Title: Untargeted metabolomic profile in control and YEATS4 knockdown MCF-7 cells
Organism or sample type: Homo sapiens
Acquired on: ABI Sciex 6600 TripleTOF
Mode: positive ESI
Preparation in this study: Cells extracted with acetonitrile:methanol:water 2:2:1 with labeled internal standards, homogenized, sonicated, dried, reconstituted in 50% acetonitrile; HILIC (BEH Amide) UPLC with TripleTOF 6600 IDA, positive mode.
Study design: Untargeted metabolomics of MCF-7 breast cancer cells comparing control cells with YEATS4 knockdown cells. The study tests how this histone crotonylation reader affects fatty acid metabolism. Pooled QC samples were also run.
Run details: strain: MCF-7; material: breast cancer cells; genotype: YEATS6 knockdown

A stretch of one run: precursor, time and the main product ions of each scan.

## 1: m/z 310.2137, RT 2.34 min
Product m/z & rel. int. \\
57.070 & 48 \\
63.903 & 32 \\
78.985 & 32 \\
97.072 & 32 \\
101.064 & 48 \\
116.106 & 16 \\
117.960 & 16 \\
121.094 & 16 \\
125.095 & 32 \\
127.082 & 32 \\
136.066 & 81 \\
152.076 & 32 \\
155.075 & 32 \\
162.064 & 32 \\
168.074 & 32 \\
180.071 & 100 \\
191.113 & 32 \\
198.082 & 48 \\
236.133 & 48 \\
254.147 & 32 \\
292.201 & 32 \\
310.214 & 81 \\

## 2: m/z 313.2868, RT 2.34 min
Product m/z & rel. int. \\
57.074 & 100 \\
67.057 & 9 \\
69.074 & 9 \\
70.067 & 9 \\
71.087 & 38 \\
79.055 & 9 \\
81.068 & 9 \\
83.086 & 28 \\
85.101 & 28 \\
86.095 & 9 \\
89.063 & 19 \\
91.060 & 19 \\
93.072 & 9 \\
95.089 & 19 \\
107.088 & 19 \\
116.087 & 19 \\
120.086 & 38 \\
137.063 & 19 \\
154.055 & 19 \\
157.075 & 19 \\
260.216 & 19 \\
268.276 & 19 \\

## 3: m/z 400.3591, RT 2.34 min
Product m/z & rel. int. \\
56.033 & 1 \\
57.074 & 3 \\
59.076 & 1 \\
60.081 & 15 \\
61.025 & 1 \\
66.882 & 1 \\
67.038 & 1 \\
69.071 & 1 \\
71.091 & 1 \\
74.061 & 3 \\
83.094 & 1 \\
84.055 & 1 \\
85.029 & 100 \\
89.038 & 1 \\
95.087 & 1 \\
109.102 & 3 \\
144.118 & 4 \\
194.973 & 3 \\
239.244 & 7 \\
257.253 & 3 \\
341.283 & 15 \\
400.357 & 46 \\

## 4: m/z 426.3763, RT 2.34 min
Product m/z & rel. int. \\
57.069 & 2 \\
60.083 & 17 \\
69.071 & 1 \\
71.088 & 1 \\
81.075 & 1 \\
83.089 & 1 \\
85.031 & 100 \\
97.103 & 2 \\
121.106 & 2 \\
135.118 & 2 \\
144.102 & 4 \\
167.148 & 2 \\
247.251 & 2 \\
255.169 & 2 \\
265.262 & 3 \\
269.190 & 2 \\
283.205 & 2 \\
297.222 & 2 \\
311.233 & 3 \\
367.295 & 8 \\
400.360 & 2 \\
426.379 & 80 \\

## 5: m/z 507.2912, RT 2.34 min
Product m/z & rel. int. \\
64.021 & 6 \\
79.872 & 6 \\
85.031 & 18 \\
87.033 & 6 \\
95.067 & 6 \\
96.917 & 6 \\
97.963 & 6 \\
123.117 & 6 \\
162.976 & 6 \\
169.876 & 6 \\
176.991 & 6 \\
195.009 & 93 \\
197.006 & 6 \\
206.954 & 6 \\
215.264 & 12 \\
225.216 & 6 \\
248.085 & 6 \\
258.137 & 6 \\
313.281 & 30 \\
335.265 & 18 \\
369.325 & 12 \\
428.389 & 100 \\

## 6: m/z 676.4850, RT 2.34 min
Product m/z & rel. int. \\
145.837 & 2 \\
174.120 & 2 \\
184.080 & 100 \\
185.082 & 2 \\
195.018 & 3 \\
202.970 & 2 \\
221.041 & 2 \\
231.154 & 2 \\
252.985 & 2 \\
262.900 & 2 \\
284.961 & 2 \\
288.888 & 2 \\
296.254 & 2 \\
298.112 & 2 \\
310.710 & 2 \\
312.369 & 2 \\
313.281 & 2 \\
323.915 & 2 \\
330.823 & 2 \\
334.280 & 2 \\
349.715 & 3 \\
676.485 & 55 \\

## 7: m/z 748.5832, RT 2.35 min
Product m/z & rel. int. \\
86.098 & 2 \\
125.004 & 3 \\
184.078 & 100 \\
185.088 & 2 \\
476.322 & 3 \\
494.338 & 3 \\
496.336 & 2 \\
571.485 & 2 \\
589.512 & 3 \\
676.470 & 7 \\
712.522 & 2 \\
730.574 & 11 \\
748.575 & 81 \\

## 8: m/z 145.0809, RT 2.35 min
Product m/z & rel. int. \\
44.053 & 4 \\
51.899 & 4 \\
55.016 & 4 \\
62.929 & 43 \\
65.042 & 9 \\
68.997 & 4 \\
70.029 & 9 \\
71.063 & 9 \\
73.023 & 4 \\
77.037 & 4 \\
82.030 & 9 \\
91.057 & 59 \\
92.066 & 4 \\
99.062 & 4 \\
103.963 & 9 \\
113.934 & 4 \\
116.064 & 4 \\
117.062 & 17 \\
118.068 & 100 \\
129.057 & 4 \\
129.985 & 4 \\
131.969 & 9 \\

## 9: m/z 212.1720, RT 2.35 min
Product m/z & rel. int. \\
44.049 & 33 \\
45.032 & 33 \\
50.957 & 33 \\
55.980 & 33 \\
58.053 & 33 \\
62.929 & 33 \\
65.943 & 33 \\
66.931 & 33 \\
67.054 & 100 \\
69.072 & 33 \\
71.086 & 33 \\
77.040 & 67 \\
79.057 & 67 \\
82.040 & 33 \\
83.085 & 33 \\
86.945 & 33 \\
101.020 & 67 \\
103.961 & 67 \\
118.073 & 67 \\
125.074 & 67 \\
128.050 & 67 \\
131.968 & 67 \\

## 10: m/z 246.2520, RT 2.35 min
Product m/z & rel. int. \\
42.011 & 8 \\
43.020 & 8 \\
44.050 & 8 \\
52.921 & 8 \\
57.068 & 24 \\
59.954 & 8 \\
67.910 & 8 \\
79.055 & 8 \\
83.084 & 8 \\
84.082 & 8 \\
85.025 & 8 \\
88.077 & 8 \\
89.082 & 8 \\
89.930 & 8 \\
97.080 & 8 \\
101.042 & 8 \\
105.047 & 8 \\
106.063 & 8 \\
136.064 & 24 \\
184.211 & 100 \\
185.071 & 16 \\
200.151 & 16 \\

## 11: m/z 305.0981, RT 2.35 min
Product m/z & rel. int. \\
43.015 & 12 \\
51.949 & 12 \\
56.048 & 12 \\
59.045 & 12 \\
66.913 & 24 \\
69.062 & 12 \\
72.001 & 24 \\
73.027 & 12 \\
79.957 & 12 \\
82.079 & 12 \\
84.048 & 12 \\
91.061 & 12 \\
98.986 & 12 \\
120.941 & 12 \\
122.061 & 12 \\
123.086 & 12 \\
136.020 & 12 \\
137.110 & 12 \\
146.057 & 12 \\
159.035 & 100 \\
173.055 & 24 \\
187.051 & 12 \\

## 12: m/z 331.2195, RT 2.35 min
Product m/z & rel. int. \\
67.054 & 4 \\
76.022 & 6 \\
81.072 & 7 \\
83.087 & 4 \\
87.027 & 5 \\
93.072 & 4 \\
95.089 & 9 \\
97.013 & 19 \\
107.086 & 4 \\
109.104 & 4 \\
132.014 & 5 \\
137.043 & 6 \\
173.139 & 7 \\
210.193 & 100 \\
225.138 & 9 \\
240.182 & 6 \\
251.154 & 19 \\
268.181 & 65 \\
285.210 & 7 \\
286.195 & 26 \\
314.190 & 16 \\
331.217 & 5 \\

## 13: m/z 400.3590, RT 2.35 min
Product m/z & rel. int. \\
60.082 & 17 \\
76.023 & 3 \\
81.071 & 2 \\
83.089 & 2 \\
85.031 & 100 \\
95.087 & 6 \\
97.012 & 2 \\
107.086 & 3 \\
109.107 & 2 \\
137.045 & 3 \\
210.191 & 31 \\
225.138 & 6 \\
239.240 & 4 \\
240.184 & 3 \\
251.162 & 5 \\
252.201 & 3 \\
268.186 & 35 \\
286.198 & 13 \\
314.187 & 6 \\
331.222 & 5 \\
341.280 & 10 \\
400.357 & 54 \\

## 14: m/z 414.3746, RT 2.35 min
Product m/z & rel. int. \\
45.930 & 3 \\
46.066 & 3 \\
57.070 & 3 \\
60.080 & 9 \\
71.086 & 3 \\
85.032 & 100 \\
86.031 & 3 \\
95.085 & 6 \\
97.105 & 3 \\
100.910 & 3 \\
111.106 & 3 \\
113.142 & 6 \\
120.162 & 3 \\
124.949 & 6 \\
136.067 & 6 \\
136.972 & 3 \\
197.979 & 6 \\
271.281 & 6 \\
341.275 & 6 \\
355.301 & 19 \\
400.360 & 20 \\
414.378 & 48 \\

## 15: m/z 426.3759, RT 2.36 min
Product m/z & rel. int. \\
57.035 & 1 \\
60.082 & 17 \\
71.089 & 1 \\
83.087 & 2 \\
85.029 & 100 \\
97.103 & 1 \\
109.101 & 1 \\
121.105 & 1 \\
123.121 & 1 \\
135.122 & 2 \\
144.109 & 4 \\
157.063 & 1 \\
209.196 & 1 \\
247.256 & 2 \\
255.165 & 4 \\
265.264 & 5 \\
269.190 & 2 \\
283.210 & 1 \\
297.220 & 2 \\
311.238 & 2 \\
367.305 & 9 \\
426.376 & 96 \\

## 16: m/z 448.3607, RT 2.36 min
Product m/z & rel. int. \\
55.061 & 5 \\
60.083 & 18 \\
67.057 & 10 \\
69.078 & 5 \\
79.054 & 5 \\
81.073 & 10 \\
83.086 & 10 \\
85.032 & 60 \\
91.055 & 5 \\
93.069 & 10 \\
95.089 & 10 \\
107.086 & 5 \\
109.108 & 5 \\
121.106 & 7 \\
133.105 & 5 \\
144.109 & 5 \\
157.051 & 5 \\
163.153 & 5 \\
171.120 & 5 \\
369.323 & 10 \\
428.392 & 31 \\
448.358 & 100 \\

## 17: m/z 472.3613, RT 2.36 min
Product m/z & rel. int. \\
60.081 & 14 \\
67.053 & 7 \\
67.942 & 7 \\
69.071 & 7 \\
81.080 & 7 \\
84.083 & 7 \\
85.031 & 34 \\
91.056 & 14 \\
95.089 & 14 \\
105.076 & 7 \\
107.090 & 14 \\
109.104 & 7 \\
113.850 & 7 \\
135.115 & 7 \\
136.067 & 7 \\
147.121 & 7 \\
148.096 & 7 \\
155.030 & 14 \\
157.059 & 7 \\
431.256 & 14 \\
448.361 & 34 \\
472.368 & 100 \\

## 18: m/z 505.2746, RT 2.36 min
Product m/z & rel. int. \\
51.936 & 3 \\
81.048 & 3 \\
84.990 & 3 \\
97.102 & 3 \\
115.011 & 3 \\
117.871 & 3 \\
121.099 & 3 \\
124.999 & 3 \\
131.009 & 3 \\
132.103 & 3 \\
133.089 & 3 \\
151.052 & 3 \\
155.019 & 3 \\
160.093 & 3 \\
177.005 & 3 \\
184.872 & 3 \\
192.029 & 3 \\
195.009 & 100 \\
218.125 & 3 \\
311.270 & 29 \\
472.359 & 8 \\
505.268 & 19 \\

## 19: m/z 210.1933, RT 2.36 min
Product m/z & rel. int. \\
41.042 & 33 \\
56.041 & 33 \\
59.052 & 67 \\
60.992 & 33 \\
70.070 & 33 \\
78.109 & 33 \\
80.055 & 33 \\
84.083 & 33 \\
87.050 & 33 \\
88.079 & 67 \\
95.087 & 33 \\
106.091 & 100 \\
107.051 & 33 \\
108.035 & 33 \\
114.033 & 33 \\
115.860 & 33 \\
121.044 & 33 \\
122.064 & 33 \\
123.061 & 33 \\
129.885 & 33 \\
136.071 & 33 \\
150.059 & 67 \\

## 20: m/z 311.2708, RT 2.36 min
Product m/z & rel. int. \\
41.040 & 24 \\
55.055 & 36 \\
57.035 & 36 \\
67.057 & 36 \\
69.072 & 100 \\
77.023 & 24 \\
79.059 & 24 \\
81.072 & 36 \\
83.089 & 48 \\
93.075 & 24 \\
95.087 & 36 \\
97.105 & 36 \\
99.979 & 24 \\
101.062 & 24 \\
107.090 & 24 \\
111.123 & 24 \\
121.109 & 24 \\
123.128 & 24 \\
135.117 & 36 \\
149.103 & 24 \\
181.070 & 24 \\
223.118 & 24 \\

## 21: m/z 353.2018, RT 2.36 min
Product m/z & rel. int. \\
57.063 & 1 \\
66.029 & 1 \\
81.062 & 1 \\
83.087 & 3 \\
95.091 & 3 \\
107.061 & 1 \\
126.104 & 1 \\
145.077 & 1 \\
160.091 & 1 \\
162.133 & 3 \\
208.120 & 1 \\
211.857 & 1 \\
220.890 & 1 \\
223.950 & 1 \\
230.155 & 1 \\
231.087 & 1 \\
236.058 & 1 \\
249.204 & 3 \\
263.204 & 3 \\
275.223 & 100 \\
307.197 & 3 \\
353.203 & 5 \\

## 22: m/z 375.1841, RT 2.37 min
Product m/z & rel. int. \\
69.895 & 8 \\
77.072 & 8 \\
101.866 & 8 \\
109.105 & 8 \\
115.041 & 8 \\
145.076 & 8 \\
148.971 & 76 \\
154.909 & 8 \\
157.047 & 8 \\
208.089 & 8 \\
212.014 & 8 \\
226.985 & 8 \\
237.073 & 8 \\
243.097 & 42 \\
245.980 & 8 \\
249.208 & 17 \\
254.929 & 8 \\
275.219 & 100 \\
302.146 & 17 \\
311.183 & 17 \\
329.205 & 25 \\
357.136 & 25 \\

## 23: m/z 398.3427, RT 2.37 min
Product m/z & rel. int. \\
44.032 & 5 \\
60.082 & 16 \\
67.055 & 5 \\
81.071 & 5 \\
85.029 & 100 \\
97.097 & 5 \\
135.123 & 5 \\
137.135 & 5 \\
144.102 & 10 \\
148.971 & 5 \\
149.139 & 5 \\
219.218 & 10 \\
243.083 & 5 \\
257.740 & 5 \\
258.984 & 5 \\
270.948 & 5 \\
273.903 & 5 \\
275.286 & 5 \\
279.110 & 5 \\
293.187 & 10 \\
357.128 & 10 \\
375.180 & 10 \\

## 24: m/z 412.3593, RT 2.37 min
Product m/z & rel. int. \\
42.943 & 11 \\
60.083 & 11 \\
65.892 & 11 \\
81.069 & 11 \\
85.029 & 100 \\
91.032 & 11 \\
93.054 & 11 \\
122.980 & 11 \\
131.051 & 11 \\
135.125 & 11 \\
166.087 & 11 \\
177.117 & 11 \\
215.980 & 11 \\
233.235 & 22 \\
249.033 & 11 \\
251.251 & 22 \\
252.163 & 11 \\
269.183 & 22 \\
292.192 & 22 \\
353.288 & 33 \\
398.349 & 22 \\
412.360 & 64 \\

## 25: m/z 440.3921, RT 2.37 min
Product m/z & rel. int. \\
60.084 & 24 \\
85.031 & 100 \\
88.922 & 8 \\
109.101 & 8 \\
134.081 & 8 \\
141.165 & 8 \\
143.085 & 8 \\
153.134 & 8 \\
162.178 & 8 \\
193.851 & 8 \\
204.768 & 8 \\
225.047 & 8 \\
241.150 & 8 \\
255.161 & 8 \\
275.223 & 8 \\
288.089 & 8 \\
322.008 & 8 \\
325.239 & 8 \\
353.142 & 8 \\
368.243 & 8 \\
377.180 & 8 \\
440.398 & 96 \\

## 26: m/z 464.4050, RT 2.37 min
Product m/z & rel. int. \\
44.054 & 6 \\
60.082 & 3 \\
85.032 & 6 \\
86.100 & 9 \\
125.004 & 6 \\
136.063 & 6 \\
177.119 & 3 \\
184.078 & 25 \\
189.102 & 3 \\
254.176 & 3 \\
268.085 & 3 \\
279.161 & 3 \\
286.933 & 3 \\
297.724 & 3 \\
302.273 & 3 \\
337.885 & 3 \\
339.675 & 3 \\
341.033 & 3 \\
343.032 & 6 \\
365.860 & 6 \\
440.401 & 12 \\
464.402 & 100 \\

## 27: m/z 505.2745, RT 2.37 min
Product m/z & rel. int. \\
81.072 & 9 \\
83.084 & 4 \\
86.096 & 4 \\
124.999 & 4 \\
135.122 & 4 \\
136.855 & 4 \\
168.824 & 4 \\
174.042 & 4 \\
185.011 & 4 \\
189.771 & 4 \\
190.003 & 4 \\
195.011 & 100 \\
229.094 & 4 \\
269.038 & 4 \\
282.813 & 4 \\
310.308 & 4 \\
311.270 & 29 \\
311.868 & 4 \\
321.957 & 4 \\
334.861 & 4 \\
413.220 & 9 \\
464.399 & 26 \\

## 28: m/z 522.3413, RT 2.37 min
Product m/z & rel. int. \\
60.956 & 3 \\
86.098 & 6 \\
98.925 & 3 \\
107.143 & 3 \\
124.122 & 3 \\
171.120 & 3 \\
184.078 & 100 \\
190.050 & 3 \\
195.011 & 6 \\
211.982 & 3 \\
235.786 & 3 \\
241.928 & 3 \\
259.851 & 3 \\
265.058 & 3 \\
278.195 & 3 \\
283.690 & 3 \\
311.270 & 3 \\
321.216 & 3 \\
359.653 & 3 \\
368.329 & 6 \\
505.281 & 6 \\
522.349 & 9 \\

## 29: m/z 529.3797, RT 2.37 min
Product m/z & rel. int. \\
81.049 & 2 \\
122.075 & 100 \\
141.053 & 2 \\
184.078 & 5 \\
260.901 & 2 \\
277.277 & 2 \\
278.981 & 2 \\
284.114 & 2 \\
304.682 & 2 \\
339.315 & 5 \\
340.310 & 7 \\
353.206 & 2 \\
375.169 & 2 \\
379.887 & 2 \\
381.307 & 2 \\
391.877 & 2 \\
408.309 & 14 \\
426.794 & 2 \\
473.850 & 2 \\
507.751 & 2 \\
522.330 & 5 \\
529.378 & 5 \\

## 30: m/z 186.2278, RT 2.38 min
Product m/z & rel. int. \\
43.060 & 33 \\
53.934 & 33 \\
57.074 & 100 \\
71.089 & 33 \\
81.038 & 33 \\
82.065 & 33 \\
94.051 & 33 \\
96.058 & 33 \\
102.998 & 33 \\
104.114 & 33 \\
109.033 & 67 \\
122.072 & 33 \\
124.840 & 33 \\
129.078 & 33 \\
130.822 & 33 \\
132.058 & 33 \\
134.036 & 33 \\
138.063 & 33 \\
141.060 & 33 \\
142.097 & 33 \\
144.057 & 33 \\
154.060 & 33 \\

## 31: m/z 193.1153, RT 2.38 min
Product m/z & rel. int. \\
42.034 & 7 \\
43.019 & 4 \\
54.035 & 4 \\
59.048 & 4 \\
60.050 & 4 \\
68.053 & 4 \\
72.055 & 4 \\
78.046 & 4 \\
80.050 & 7 \\
81.045 & 15 \\
82.034 & 4 \\
93.054 & 4 \\
107.069 & 15 \\
110.072 & 7 \\
121.078 & 11 \\
122.075 & 100 \\
123.080 & 7 \\
134.072 & 7 \\
148.094 & 7 \\
149.086 & 7 \\
175.103 & 26 \\
193.114 & 15 \\

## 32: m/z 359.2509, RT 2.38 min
Product m/z & rel. int. \\
67.057 & 11 \\
69.073 & 11 \\
95.085 & 11 \\
97.013 & 27 \\
110.098 & 11 \\
121.102 & 5 \\
122.075 & 11 \\
125.098 & 5 \\
137.050 & 11 \\
159.127 & 11 \\
209.196 & 11 \\
238.228 & 100 \\
253.169 & 11 \\
268.223 & 11 \\
269.114 & 27 \\
279.192 & 21 \\
288.136 & 11 \\
296.215 & 57 \\
298.153 & 11 \\
313.254 & 11 \\
314.230 & 42 \\
342.226 & 21 \\

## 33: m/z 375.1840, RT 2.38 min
Product m/z & rel. int. \\
78.960 & 32 \\
97.018 & 11 \\
116.031 & 11 \\
145.077 & 11 \\
147.075 & 11 \\
148.968 & 100 \\
183.086 & 11 \\
184.097 & 11 \\
205.015 & 11 \\
214.162 & 11 \\
219.177 & 11 \\
220.940 & 11 \\
221.095 & 11 \\
225.104 & 11 \\
238.224 & 32 \\
243.097 & 88 \\
249.204 & 61 \\
285.110 & 22 \\
296.215 & 22 \\
329.194 & 22 \\
357.136 & 54 \\
375.180 & 59 \\

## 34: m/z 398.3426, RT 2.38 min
Product m/z & rel. int. \\
50.961 & 2 \\
55.056 & 2 \\
60.083 & 10 \\
67.061 & 2 \\
69.053 & 2 \\
85.029 & 100 \\
97.103 & 2 \\
109.105 & 2 \\
135.123 & 4 \\
137.133 & 2 \\
139.119 & 2 \\
144.111 & 4 \\
149.031 & 2 \\
167.148 & 2 \\
185.921 & 2 \\
200.853 & 2 \\
213.184 & 2 \\
219.208 & 2 \\
227.129 & 2 \\
232.946 & 4 \\
237.227 & 2 \\
339.271 & 4 \\

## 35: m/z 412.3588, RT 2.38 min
Product m/z & rel. int. \\
49.919 & 9 \\
60.084 & 27 \\
69.068 & 9 \\
81.068 & 9 \\
85.033 & 100 \\
86.087 & 9 \\
95.082 & 9 \\
109.105 & 9 \\
130.063 & 9 \\
144.111 & 9 \\
145.939 & 9 \\
149.103 & 9 \\
151.152 & 9 \\
184.925 & 9 \\
201.044 & 9 \\
203.178 & 9 \\
227.004 & 9 \\
241.148 & 18 \\
255.163 & 9 \\
353.290 & 27 \\
398.344 & 36 \\
412.363 & 58 \\

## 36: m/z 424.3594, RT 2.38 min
Product m/z & rel. int. \\
41.038 & 11 \\
57.064 & 11 \\
60.084 & 23 \\
69.071 & 11 \\
80.036 & 11 \\
81.075 & 11 \\
83.086 & 11 \\
85.029 & 100 \\
89.063 & 11 \\
91.063 & 23 \\
93.076 & 11 \\
95.088 & 23 \\
99.083 & 11 \\
102.055 & 11 \\
109.098 & 11 \\
121.108 & 11 \\
122.036 & 11 \\
133.089 & 23 \\
135.120 & 23 \\
257.710 & 23 \\
287.212 & 23 \\
412.357 & 23 \\

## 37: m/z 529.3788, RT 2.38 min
Product m/z & rel. int. \\
80.039 & 2 \\
81.047 & 4 \\
99.121 & 2 \\
122.073 & 100 \\
125.071 & 2 \\
130.879 & 2 \\
208.243 & 2 \\
210.817 & 2 \\
295.082 & 2 \\
340.289 & 2 \\
354.779 & 4 \\
384.002 & 2 \\
388.279 & 2 \\
397.152 & 2 \\
406.171 & 2 \\
408.315 & 30 \\
416.033 & 2 \\
424.361 & 6 \\
429.055 & 2 \\
435.349 & 2 \\
437.974 & 2 \\
511.396 & 4 \\

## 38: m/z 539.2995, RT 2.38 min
Product m/z & rel. int. \\
93.072 & 23 \\
98.990 & 23 \\
121.103 & 23 \\
122.078 & 35 \\
129.074 & 23 \\
145.104 & 23 \\
147.124 & 23 \\
155.014 & 93 \\
171.120 & 23 \\
173.133 & 23 \\
184.084 & 47 \\
185.086 & 23 \\
197.144 & 23 \\
209.145 & 23 \\
211.043 & 23 \\
211.158 & 23 \\
227.188 & 47 \\
283.066 & 47 \\
293.238 & 58 \\
311.247 & 64 \\
367.335 & 67 \\
385.292 & 100 \\

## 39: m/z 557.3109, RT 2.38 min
Product m/z & rel. int. \\
93.075 & 15 \\
98.989 & 23 \\
109.107 & 15 \\
117.073 & 15 \\
122.072 & 38 \\
123.119 & 15 \\
131.094 & 15 \\
133.100 & 15 \\
155.016 & 30 \\
171.123 & 23 \\
173.030 & 39 \\
173.135 & 15 \\
197.132 & 15 \\
209.165 & 15 \\
213.180 & 15 \\
223.154 & 15 \\
225.176 & 15 \\
293.238 & 30 \\
311.252 & 23 \\
367.338 & 23 \\
385.289 & 100 \\
436.346 & 23 \\

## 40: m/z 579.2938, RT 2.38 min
Product m/z & rel. int. \\
48.902 & 3 \\
51.931 & 3 \\
91.057 & 6 \\
119.092 & 3 \\
122.070 & 6 \\
139.112 & 3 \\
145.096 & 3 \\
177.003 & 6 \\
180.229 & 3 \\
185.086 & 3 \\
186.903 & 3 \\
195.009 & 27 \\
207.204 & 3 \\
250.960 & 3 \\
269.050 & 6 \\
293.247 & 3 \\
385.286 & 16 \\
425.282 & 16 \\
487.245 & 10 \\
561.284 & 6 \\
561.397 & 6 \\
579.286 & 100 \\

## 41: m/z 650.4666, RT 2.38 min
Product m/z & rel. int. \\
60.082 & 2 \\
71.066 & 2 \\
73.916 & 2 \\
78.066 & 2 \\
82.094 & 2 \\
91.059 & 2 \\
103.107 & 2 \\
107.974 & 2 \\
136.064 & 2 \\
157.095 & 2 \\
177.210 & 2 \\
184.078 & 100 \\
185.078 & 3 \\
186.174 & 2 \\
207.039 & 2 \\
222.279 & 2 \\
239.260 & 2 \\
261.062 & 2 \\
269.940 & 2 \\
306.749 & 2 \\
579.313 & 8 \\
650.462 & 54 \\

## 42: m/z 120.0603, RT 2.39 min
Product m/z & rel. int. \\
41.042 & 33 \\
43.020 & 67 \\
44.010 & 29 \\
49.919 & 33 \\
50.995 & 33 \\
52.020 & 33 \\
56.054 & 67 \\
57.035 & 33 \\
60.046 & 33 \\
63.016 & 33 \\
65.040 & 33 \\
72.877 & 33 \\
74.060 & 67 \\
77.041 & 100 \\
91.059 & 33 \\
93.049 & 100 \\
97.112 & 33 \\
103.055 & 33 \\
107.870 & 33 \\
108.869 & 33 \\
111.845 & 33 \\
120.061 & 100 \\

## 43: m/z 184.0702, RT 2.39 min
Product m/z & rel. int. \\
41.027 & 6 \\
42.039 & 6 \\
43.043 & 6 \\
44.052 & 12 \\
55.057 & 6 \\
56.041 & 6 \\
56.902 & 6 \\
58.089 & 6 \\
59.904 & 6 \\
60.083 & 18 \\
67.057 & 12 \\
68.978 & 6 \\
70.070 & 6 \\
82.993 & 12 \\
86.098 & 18 \\
98.993 & 12 \\
101.951 & 30 \\
104.111 & 100 \\
111.058 & 24 \\
125.008 & 12 \\
166.067 & 12 \\
184.074 & 18 \\

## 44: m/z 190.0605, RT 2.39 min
Product m/z & rel. int. \\
42.038 & 25 \\
43.020 & 50 \\
44.052 & 50 \\
49.998 & 25 \\
57.069 & 50 \\
58.067 & 75 \\
58.994 & 100 \\
60.085 & 25 \\
65.043 & 25 \\
67.053 & 25 \\
70.066 & 25 \\
73.016 & 25 \\
76.021 & 25 \\
85.015 & 25 \\
86.061 & 75 \\
86.991 & 50 \\
98.064 & 100 \\
99.034 & 25 \\
104.108 & 50 \\
118.063 & 50 \\
144.079 & 50 \\
145.084 & 50 \\

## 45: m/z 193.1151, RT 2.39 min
Product m/z & rel. int. \\
41.043 & 3 \\
42.035 & 13 \\
52.022 & 3 \\
54.038 & 3 \\
59.050 & 7 \\
60.023 & 3 \\
80.048 & 7 \\
81.045 & 32 \\
82.016 & 3 \\
83.068 & 3 \\
86.060 & 3 \\
107.067 & 10 \\
110.076 & 7 \\
121.080 & 10 \\
122.076 & 100 \\
134.075 & 10 \\
147.060 & 7 \\
148.096 & 7 \\
149.088 & 7 \\
150.098 & 7 \\
175.104 & 52 \\
193.112 & 16 \\

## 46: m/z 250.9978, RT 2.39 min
Product m/z & rel. int. \\
41.040 & 6 \\
54.973 & 6 \\
57.033 & 6 \\
59.049 & 43 \\
60.050 & 6 \\
70.030 & 6 \\
77.999 & 6 \\
81.044 & 6 \\
87.891 & 6 \\
91.060 & 6 \\
97.018 & 6 \\
98.990 & 6 \\
120.045 & 6 \\
122.073 & 12 \\
134.930 & 6 \\
135.092 & 12 \\
136.059 & 12 \\
137.041 & 6 \\
140.050 & 6 \\
147.063 & 17 \\
196.974 & 33 \\
223.988 & 100 \\

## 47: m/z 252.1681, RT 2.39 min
Product m/z & rel. int. \\
43.018 & 3 \\
45.033 & 3 \\
59.049 & 4 \\
71.049 & 4 \\
73.030 & 3 \\
77.000 & 1 \\
83.087 & 3 \\
99.048 & 8 \\
100.076 & 1 \\
101.064 & 5 \\
107.058 & 1 \\
109.061 & 1 \\
111.052 & 3 \\
117.064 & 1 \\
119.037 & 3 \\
122.062 & 1 \\
123.097 & 3 \\
136.064 & 100 \\
137.092 & 3 \\
150.059 & 3 \\
196.070 & 4 \\
224.988 & 3 \\

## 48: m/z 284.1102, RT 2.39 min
Product m/z & rel. int. \\
43.054 & 1 \\
57.069 & 1 \\
63.010 & 1 \\
73.028 & 1 \\
89.065 & 1 \\
90.013 & 1 \\
103.038 & 1 \\
108.137 & 1 \\
119.035 & 1 \\
131.036 & 1 \\
135.153 & 1 \\
136.067 & 100 \\
137.071 & 2 \\
138.048 & 2 \\
147.039 & 1 \\
176.065 & 2 \\
177.072 & 2 \\
192.053 & 2 \\
211.080 & 4 \\
221.076 & 2 \\
266.107 & 2 \\
284.112 & 2 \\

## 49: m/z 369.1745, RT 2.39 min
Product m/z & rel. int. \\
59.055 & 12 \\
83.052 & 23 \\
100.077 & 63 \\
111.077 & 12 \\
121.103 & 12 \\
123.124 & 12 \\
125.035 & 12 \\
126.049 & 12 \\
136.067 & 59 \\
140.027 & 23 \\
169.136 & 12 \\
177.033 & 12 \\
190.090 & 12 \\
192.054 & 12 \\
197.187 & 12 \\
256.082 & 12 \\
268.121 & 12 \\
269.103 & 12 \\
279.187 & 35 \\
284.349 & 23 \\
291.184 & 23 \\
310.286 & 100 \\

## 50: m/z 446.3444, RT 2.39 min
Product m/z & rel. int. \\
81.072 & 20 \\
85.027 & 20 \\
119.070 & 20 \\
120.085 & 20 \\
121.102 & 20 \\
129.911 & 20 \\
132.058 & 20 \\
148.174 & 20 \\
150.062 & 20 \\
204.079 & 20 \\
221.155 & 20 \\
226.813 & 20 \\
233.834 & 20 \\
243.217 & 40 \\
295.156 & 20 \\
310.286 & 40 \\
314.753 & 20 \\
324.274 & 20 \\
351.170 & 20 \\
358.303 & 20 \\
369.369 & 40 \\
446.346 & 100 \\

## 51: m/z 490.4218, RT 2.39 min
Product m/z & rel. int. \\
60.081 & 100 \\
83.046 & 33 \\
86.103 & 67 \\
124.895 & 33 \\
125.005 & 67 \\
153.917 & 33 \\
172.817 & 33 \\
177.119 & 33 \\
184.080 & 67 \\
216.205 & 33 \\
226.750 & 33 \\
240.099 & 33 \\
256.901 & 33 \\
271.031 & 67 \\
288.017 & 33 \\
323.045 & 33 \\
326.101 & 33 \\
426.219 & 67 \\
446.337 & 33 \\
455.352 & 33 \\
465.078 & 33 \\
473.187 & 33 \\

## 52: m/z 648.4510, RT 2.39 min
Product m/z & rel. int. \\
48.902 & 3 \\
91.872 & 3 \\
121.106 & 3 \\
127.105 & 3 \\
184.084 & 100 \\
184.990 & 3 \\
187.237 & 3 \\
207.771 & 3 \\
212.993 & 3 \\
218.098 & 3 \\
230.208 & 3 \\
242.845 & 3 \\
249.146 & 3 \\
272.874 & 3 \\
300.955 & 3 \\
315.282 & 3 \\
327.893 & 3 \\
409.164 & 3 \\
472.407 & 7 \\
490.443 & 7 \\
579.705 & 7 \\
648.452 & 78 \\

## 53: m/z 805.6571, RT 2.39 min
Product m/z & rel. int. \\
86.100 & 4 \\
98.084 & 2 \\
176.892 & 2 \\
184.078 & 100 \\
185.069 & 2 \\
193.065 & 4 \\
262.149 & 2 \\
262.276 & 2 \\
376.760 & 2 \\
423.212 & 2 \\
488.297 & 2 \\
494.347 & 2 \\
635.892 & 2 \\
648.463 & 6 \\
654.058 & 2 \\
659.424 & 2 \\
664.577 & 2 \\
688.213 & 2 \\
706.438 & 2 \\
720.485 & 2 \\
787.634 & 4 \\
805.654 & 35 \\

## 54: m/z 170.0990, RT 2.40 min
Product m/z & rel. int. \\
47.968 & 5 \\
54.039 & 5 \\
56.050 & 11 \\
57.072 & 5 \\
66.036 & 11 \\
67.055 & 11 \\
68.049 & 5 \\
70.068 & 5 \\
77.042 & 11 \\
79.055 & 16 \\
81.048 & 16 \\
82.054 & 16 \\
83.062 & 53 \\
93.046 & 34 \\
94.071 & 16 \\
107.055 & 16 \\
110.076 & 100 \\
116.056 & 16 \\
124.072 & 11 \\
134.065 & 26 \\
143.067 & 21 \\
153.057 & 11 \\

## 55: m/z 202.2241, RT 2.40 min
Product m/z & rel. int. \\
41.040 & 21 \\
43.055 & 75 \\
43.911 & 11 \\
44.050 & 43 \\
57.070 & 100 \\
58.076 & 11 \\
62.063 & 32 \\
71.094 & 11 \\
72.083 & 11 \\
84.050 & 21 \\
85.050 & 11 \\
86.061 & 11 \\
98.081 & 11 \\
100.976 & 11 \\
102.092 & 11 \\
102.974 & 11 \\
110.072 & 43 \\
113.029 & 11 \\
114.020 & 11 \\
119.067 & 11 \\
143.070 & 32 \\
170.073 & 21 \\

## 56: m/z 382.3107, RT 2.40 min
Product m/z & rel. int. \\
49.073 & 25 \\
69.996 & 25 \\
92.075 & 25 \\
109.086 & 25 \\
120.083 & 25 \\
121.083 & 25 \\
145.818 & 25 \\
182.091 & 25 \\
206.045 & 25 \\
241.272 & 25 \\
250.317 & 25 \\
252.279 & 50 \\
261.126 & 25 \\
264.278 & 100 \\
279.239 & 25 \\
282.300 & 25 \\
304.224 & 25 \\
312.086 & 25 \\
312.958 & 25 \\
337.092 & 25 \\
341.098 & 25 \\
355.240 & 25 \\

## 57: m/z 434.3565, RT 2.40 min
Product m/z & rel. int. \\
62.944 & 11 \\
65.033 & 11 \\
86.100 & 23 \\
95.088 & 11 \\
120.080 & 23 \\
125.008 & 23 \\
139.959 & 11 \\
183.777 & 11 \\
184.084 & 34 \\
198.025 & 11 \\
223.141 & 11 \\
236.088 & 11 \\
258.232 & 11 \\
264.283 & 11 \\
267.864 & 10 \\
269.255 & 10 \\
276.930 & 11 \\
293.965 & 11 \\
310.873 & 11 \\
347.862 & 11 \\
388.343 & 11 \\
434.355 & 100 \\

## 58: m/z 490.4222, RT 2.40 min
Product m/z & rel. int. \\
60.089 & 5 \\
86.096 & 11 \\
99.042 & 5 \\
113.939 & 5 \\
125.002 & 21 \\
127.012 & 5 \\
155.068 & 5 \\
184.078 & 16 \\
198.015 & 5 \\
229.188 & 5 \\
276.898 & 5 \\
291.006 & 5 \\
315.756 & 5 \\
319.024 & 5 \\
338.352 & 5 \\
357.434 & 5 \\
362.727 & 5 \\
398.167 & 5 \\
403.806 & 5 \\
413.931 & 5 \\
434.349 & 11 \\
490.421 & 100 \\

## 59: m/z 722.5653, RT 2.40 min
Product m/z & rel. int. \\
86.102 & 5 \\
98.075 & 3 \\
104.104 & 3 \\
124.978 & 3 \\
179.873 & 3 \\
184.082 & 100 \\
185.080 & 5 \\
186.072 & 3 \\
213.112 & 3 \\
241.083 & 3 \\
262.106 & 3 \\
287.347 & 3 \\
290.716 & 3 \\
311.250 & 3 \\
312.036 & 3 \\
334.296 & 5 \\
346.916 & 3 \\
383.465 & 3 \\
468.335 & 5 \\
490.418 & 13 \\
496.342 & 5 \\
722.562 & 96 \\

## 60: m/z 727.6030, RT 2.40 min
Product m/z & rel. int. \\
85.002 & 8 \\
138.925 & 8 \\
146.879 & 17 \\
184.084 & 33 \\
259.708 & 8 \\
273.889 & 8 \\
296.730 & 8 \\
301.055 & 8 \\
301.733 & 8 \\
314.805 & 8 \\
319.762 & 8 \\
357.343 & 8 \\
375.185 & 8 \\
400.017 & 8 \\
426.718 & 8 \\
433.129 & 17 \\
450.664 & 8 \\
496.352 & 17 \\
604.676 & 17 \\
668.532 & 25 \\
715.451 & 17 \\
722.565 & 100 \\

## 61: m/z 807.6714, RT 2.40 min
Product m/z & rel. int. \\
117.990 & 4 \\
125.004 & 4 \\
149.814 & 4 \\
184.078 & 100 \\
185.080 & 7 \\
186.083 & 7 \\
216.846 & 4 \\
229.130 & 4 \\
263.055 & 4 \\
309.376 & 4 \\
318.384 & 4 \\
327.043 & 4 \\
328.664 & 4 \\
339.159 & 4 \\
344.267 & 4 \\
378.092 & 4 \\
383.110 & 4 \\
387.756 & 4 \\
393.966 & 4 \\
648.531 & 7 \\
727.542 & 14 \\
807.674 & 55 \\

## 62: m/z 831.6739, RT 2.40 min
Product m/z & rel. int. \\
150.978 & 6 \\
171.151 & 6 \\
183.143 & 6 \\
184.078 & 100 \\
197.780 & 6 \\
211.141 & 6 \\
223.135 & 6 \\
230.061 & 6 \\
246.805 & 6 \\
263.710 & 6 \\
269.183 & 6 \\
280.198 & 6 \\
355.068 & 13 \\
374.072 & 6 \\
388.055 & 6 \\
396.424 & 6 \\
412.486 & 6 \\
414.129 & 6 \\
444.353 & 6 \\
811.709 & 25 \\
813.556 & 13 \\
831.666 & 67 \\

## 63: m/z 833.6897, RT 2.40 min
Product m/z & rel. int. \\
83.073 & 2 \\
86.099 & 3 \\
104.113 & 2 \\
104.989 & 2 \\
105.897 & 2 \\
129.908 & 2 \\
147.107 & 2 \\
184.080 & 100 \\
185.090 & 2 \\
230.788 & 2 \\
280.960 & 2 \\
303.193 & 2 \\
317.890 & 2 \\
320.227 & 2 \\
337.306 & 2 \\
351.407 & 2 \\
774.633 & 3 \\
789.508 & 3 \\
798.653 & 3 \\
815.669 & 3 \\
831.662 & 5 \\
833.693 & 79 \\
